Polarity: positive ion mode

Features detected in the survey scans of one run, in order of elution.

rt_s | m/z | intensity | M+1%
954 | 339.187 | 3.6e1 | -
954 | 574.544 | 3.3e1 | -
954 | 589.555 | 3.2e1 | -
954 | 649.435 | 2.7e1 | -
954 | 663.472 | 1.9e1 | -
954 | 718.723 | 1.7e1 | -
954 | 696.650 | 1.6e1 | -
954 | 602.566 | 3.9e1 | -
954 | 337.187 | 3.7e1 | -
954 | 617.587 | 2.5e1 | -
954 | 508.494 | 2.5e1 | -
954 | 649.658 | 2.2e1 | -
954 | 527.535 | 1.7e1 | -
954 | 665.439 | 1.6e1 | -
955 | 380.220 | 7.2e1 | -
955 | 582.597 | 4.7e1 | -
955 | 378.214 | 4.4e1 | -
955 | 610.639 | 3.9e1 | -
955 | 602.425 | 3.1e1 | -
955 | 560.513 | 3.0e1 | -
955 | 583.411 | 3.0e1 | -
955 | 537.535 | 2.6e1 | -
955 | 283.268 | 2.5e1 | -
955 | 482.486 | 2.0e1 | -
955 | 541.565 | 1.7e1 | -
955 | 562.546 | 5.5e1 | -
955 | 624.653 | 3.9e1 | -
955 | 484.488 | 3.0e1 | -
955 | 542.570 | 2.3e1 | -
955 | 661.654 | 1.7e1 | -
956 | 592.579 | 6.8e1 | -
956 | 406.341 | 5.0e1 | -
956 | 644.616 | 2.9e1 | -
956 | 619.604 | 2.9e1 | -
956 | 551.544 | 2.5e1 | -
956 | 165.996 | 2.3e1 | -
956 | 680.718 | 1.6e1 | -
956 | 612.489 | 6.8e1 | -
956 | 532.495 | 3.2e1 | -
956 | 581.597 | 3.1e1 | -
956 | 158.968 | 2.4e1 | -
956 | 619.616 | 2.2e1 | -
956 | 831.511 | 1.6e1 | -
957 | 588.550 | 4.2e1 | -
957 | 593.601 | 3.8e1 | -
957 | 498.503 | 3.4e1 | -
957 | 660.652 | 3.3e1 | -
957 | 616.595 | 3.1e1 | -
957 | 623.628 | 2.2e1 | -
957 | 445.323 | 1.8e1 | -
957 | 186.979 | 4.7e1 | -
957 | 595.603 | 3.1e1 | -
957 | 241.893 | 2.5e1 | -
957 | 284.918 | 2.0e1 | -
958 | 632.624 | 4.5e1 | -
958 | 574.532 | 4.0e1 | -
958 | 658.634 | 3.5e1 | -
958 | 664.681 | 3.3e1 | -
958 | 628.588 | 3.1e1 | -
958 | 549.519 | 2.2e1 | -
958 | 670.624 | 1.9e1 | -
958 | 217.106 | 1.9e1 | -
958 | 638.658 | 3.9e1 | 41
958 | 646.633 | 3.7e1 | -
958 | 603.566 | 3.2e1 | -
958 | 243.892 | 3.1e1 | -
958 | 621.623 | 3.1e1 | -
958 | 357.264 | 2.6e1 | -
958 | 102.130 | 2.5e1 | -
958 | 556.587 | 2.2e1 | -
958 | 613.481 | 2.1e1 | -
959 | 602.582 | 4.4e1 | -
959 | 829.504 | 3.2e1 | -
959 | 787.463 | 3.1e1 | -
959 | 605.586 | 2.6e1 | -
959 | 704.432 | 2.2e1 | -
959 | 561.524 | 2.0e1 | -
959 | 568.587 | 5.7e1 | -
959 | 508.480 | 3.1e1 | -
959 | 381.239 | 2.9e1 | -
959 | 632.414 | 2.7e1 | -
959 | 816.520 | 2.2e1 | -
959 | 140.966 | 1.6e1 | -
960 | 616.422 | 6.8e1 | -
960 | 602.440 | 6.8e1 | -
960 | 615.416 | 6.6e1 | -
960 | 649.418 | 6.2e1 | 51
960 | 661.440 | 5.2e1 | -
960 | 181.124 | 5.2e1 | -
960 | 435.294 | 4.7e1 | -
960 | 569.391 | 4.2e1 | -
960 | 782.567 | 3.0e1 | -
960 | 676.680 | 3.0e1 | -
960 | 603.431 | 2.5e1 | -
960 | 467.281 | 2.5e1 | -
960 | 634.634 | 5.8e1 | -
960 | 542.562 | 3.0e1 | -
960 | 451.292 | 2.8e1 | -
960 | 551.543 | 2.4e1 | -
960 | 382.255 | 2.4e1 | -
